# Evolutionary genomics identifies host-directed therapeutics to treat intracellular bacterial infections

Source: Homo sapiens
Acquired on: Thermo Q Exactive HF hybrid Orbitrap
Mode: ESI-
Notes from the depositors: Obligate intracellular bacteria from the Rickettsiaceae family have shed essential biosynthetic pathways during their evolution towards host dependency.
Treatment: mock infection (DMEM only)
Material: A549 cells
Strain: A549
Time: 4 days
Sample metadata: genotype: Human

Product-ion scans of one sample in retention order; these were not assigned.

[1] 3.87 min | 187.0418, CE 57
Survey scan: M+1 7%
Peak m/z   Abundance
61.9882    16
71.0139    36
92.9959    20
115.0207   747
116.9955   29
141.8679   36
159.8785   18
187.0417   999

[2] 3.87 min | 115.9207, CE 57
Peak m/z   Abundance
73.0294    817
99.0088    62
99.9258    855
110.8901   49
115.9206   999

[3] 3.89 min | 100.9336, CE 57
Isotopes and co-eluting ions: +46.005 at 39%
Peak m/z   Abundance
60.0782    662
100.9335   999

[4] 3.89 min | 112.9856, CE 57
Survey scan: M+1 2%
Peak m/z   Abundance
68.9958    999
112.9853   36

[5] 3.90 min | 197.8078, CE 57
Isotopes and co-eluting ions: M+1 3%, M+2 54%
Peak m/z   Abundance
154.0697   44
160.8421   348
162.8391   999
197.8080   967

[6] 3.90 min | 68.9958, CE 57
Peak m/z   Abundance
68.9957    999

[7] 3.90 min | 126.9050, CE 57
Peak m/z   Abundance
59.7859    13
76.4061    12
94.1339    13
94.8080    12
104.9162   18
111.8168   13
126.9049   999

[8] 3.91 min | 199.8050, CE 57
Peak m/z   Abundance
99.9257    63
115.9204   28
162.8390   811
164.8361   680
199.8051   999

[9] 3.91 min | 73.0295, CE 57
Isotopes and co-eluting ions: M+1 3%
Peak m/z   Abundance
73.0295    999

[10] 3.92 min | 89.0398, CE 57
Peak m/z   Abundance
71.0138    999
85.9261    493
87.0088    936

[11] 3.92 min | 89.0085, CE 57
Peak m/z   Abundance
71.0140    999
87.0085    493

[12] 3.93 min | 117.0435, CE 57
Peak m/z   Abundance
73.0295    999
99.0089    85

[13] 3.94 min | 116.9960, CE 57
Peak m/z   Abundance
73.0295    999
99.0088    109

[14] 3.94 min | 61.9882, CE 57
Peak m/z   Abundance
61.9883    999

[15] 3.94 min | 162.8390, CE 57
Peak m/z   Abundance
79.0075    13
92.9959    89
99.0096    13
118.9925   180
142.9927   50
162.8391   999

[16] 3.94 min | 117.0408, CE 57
Peak m/z   Abundance
73.0295    999
99.0088    112

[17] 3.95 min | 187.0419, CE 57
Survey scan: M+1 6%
Peak m/z   Abundance
61.9883    17
71.0137    30
92.9959    30
115.0207   754
116.9951   28
141.8680   70
159.8790   28
166.9919   21
187.0418   999

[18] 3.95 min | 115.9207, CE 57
Peak m/z   Abundance
73.0294    145
99.9258    902
115.9206   999

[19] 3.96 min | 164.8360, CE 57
Peak m/z   Abundance
50.9868    31
70.9077    40
116.9957   52
164.8361   999

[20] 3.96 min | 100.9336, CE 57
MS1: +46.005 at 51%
Peak m/z   Abundance
51.5883    383
64.7143    362
100.9338   999

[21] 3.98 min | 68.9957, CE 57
Peak m/z   Abundance
68.9957    999
69.3025    38

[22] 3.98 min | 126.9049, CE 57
Peak m/z   Abundance
54.4755    13
55.8095    12
58.7227    13
73.3777    13
81.7570    12
94.2799    15
113.6808   14
126.9049   999

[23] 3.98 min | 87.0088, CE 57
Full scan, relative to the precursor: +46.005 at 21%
Peak m/z   Abundance
54.3404    569
54.5177    571
59.4617    531
64.2939    578
87.0085    999

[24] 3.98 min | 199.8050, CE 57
Peak m/z   Abundance
99.9258    49
156.0282   26
162.8391   999
162.8627   22
164.8361   864
199.8050   934

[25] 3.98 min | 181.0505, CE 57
Peak m/z   Abundance
163.0400   999
181.0511   900

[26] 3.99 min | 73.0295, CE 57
Peak m/z   Abundance
67.3786    27
73.0295    999

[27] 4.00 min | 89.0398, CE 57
Peak m/z   Abundance
71.0140    999
87.0089    489

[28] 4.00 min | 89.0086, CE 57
Peak m/z   Abundance
71.0137    999
83.0947    242
87.0089    809

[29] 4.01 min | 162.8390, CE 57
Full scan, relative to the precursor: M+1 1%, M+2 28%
Peak m/z   Abundance
78.9228    13
92.9959    93
118.9927   105
142.9926   29
162.8391   999

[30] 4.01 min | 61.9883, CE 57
Peak m/z   Abundance
61.9883    999

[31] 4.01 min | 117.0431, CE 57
Peak m/z   Abundance
73.0295    999
99.0088    94
99.9259    32

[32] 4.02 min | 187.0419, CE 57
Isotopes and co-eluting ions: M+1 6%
Peak m/z   Abundance
61.9883    31
71.0139    26
92.9956    19
115.0207   759
116.9957   32
141.8683   77
142.9640   18
159.8785   41
166.9921   25
187.0418   999

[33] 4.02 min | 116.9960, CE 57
Peak m/z   Abundance
73.0295    999
99.0088    94
99.9257    26

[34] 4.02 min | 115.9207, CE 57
Peak m/z   Abundance
73.9076    32
99.9258    676
115.9206   999

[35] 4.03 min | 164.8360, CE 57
Peak m/z   Abundance
63.3829    46
93.8607    62
103.3089   47
164.8360   999

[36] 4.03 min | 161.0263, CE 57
Peak m/z   Abundance
99.9260    143
115.0208   999
116.9284   396
120.9898   61
142.9251   121

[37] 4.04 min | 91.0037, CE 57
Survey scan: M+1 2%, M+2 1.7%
Peak m/z   Abundance
89.6926    683
91.0288    999

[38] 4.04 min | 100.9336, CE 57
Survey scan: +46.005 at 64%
Peak m/z   Abundance
64.9401    372
100.9335   999

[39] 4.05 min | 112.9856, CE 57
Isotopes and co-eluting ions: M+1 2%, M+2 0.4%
Peak m/z   Abundance
68.9957    999
112.9857   32

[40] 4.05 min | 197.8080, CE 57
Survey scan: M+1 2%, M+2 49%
Peak m/z   Abundance
154.0709   68
160.8422   376
162.8055   23
162.8392   999
197.8081   803

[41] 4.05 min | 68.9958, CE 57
Peak m/z   Abundance
68.9958    999

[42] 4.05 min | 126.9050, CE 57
Peak m/z   Abundance
52.9318    12
56.2748    13
56.5966    12
58.3027    12
67.6802    13
71.2612    12
81.2476    15
87.4179    14
124.7113   12
126.9050   999

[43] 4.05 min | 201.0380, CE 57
Peak m/z   Abundance
66.9987    34
73.0948    28
89.0244    999
116.9958   34
156.0642   35
160.9856   35
164.8366   160
166.8337   43
175.9765   33
180.9921   63
201.0375   41

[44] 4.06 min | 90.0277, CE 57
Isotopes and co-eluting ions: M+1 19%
Peak m/z   Abundance
90.0277    999

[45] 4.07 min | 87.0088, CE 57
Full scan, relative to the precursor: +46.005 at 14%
Peak m/z   Abundance
52.9999    768
59.1693    738
65.9355    797
70.6716    757
87.0085    999

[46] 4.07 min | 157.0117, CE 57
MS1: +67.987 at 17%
Peak m/z   Abundance
78.8864    43
89.0244    999
104.9173   36
120.8606   48

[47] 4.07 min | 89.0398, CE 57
Peak m/z   Abundance
71.0137    999
87.0086    664

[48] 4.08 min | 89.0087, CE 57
Peak m/z   Abundance
71.0139    999
87.0088    710

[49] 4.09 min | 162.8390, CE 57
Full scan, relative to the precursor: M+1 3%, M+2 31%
Peak m/z   Abundance
68.9962    17
70.9548    14
89.0244    24
92.9958    123
118.9924   147
141.8902   14
142.9924   39
162.8391   999

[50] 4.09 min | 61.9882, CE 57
Peak m/z   Abundance
61.9883    999

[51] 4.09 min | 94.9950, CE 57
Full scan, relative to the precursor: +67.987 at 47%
Peak m/z   Abundance
51.0395    161
54.0008    164
82.1136    193
94.9953    999

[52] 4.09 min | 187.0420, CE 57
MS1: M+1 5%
Peak m/z   Abundance
61.9882    40
71.0138    37
77.8840    15
92.9958    30
115.0208   695
116.9956   57
120.0146   14
141.8674   95
142.9637   19
159.8788   52
166.9919   26
187.0419   999

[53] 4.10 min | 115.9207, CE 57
Peak m/z   Abundance
90.2453    56
99.9258    779
106.3733   47
115.9206   999

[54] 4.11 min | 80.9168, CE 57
Peak m/z   Abundance
80.9168    999

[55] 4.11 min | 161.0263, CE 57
Peak m/z   Abundance
60.0340    73
89.9113    73
115.0208   999
116.9282   568
142.9246   125

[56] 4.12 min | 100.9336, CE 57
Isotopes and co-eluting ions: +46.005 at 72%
Peak m/z   Abundance
58.5757    346
100.9335   999

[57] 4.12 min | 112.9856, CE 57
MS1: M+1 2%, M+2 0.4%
Peak m/z   Abundance
68.9957    999
112.9854   37

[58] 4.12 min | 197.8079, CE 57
Peak m/z   Abundance
153.0670   25
154.0705   153
160.8421   390
162.8391   999
197.8080   767

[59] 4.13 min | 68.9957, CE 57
Peak m/z   Abundance
60.8758    32
68.9957    999

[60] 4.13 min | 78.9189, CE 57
Peak m/z   Abundance
78.9189    999
78.9586    7
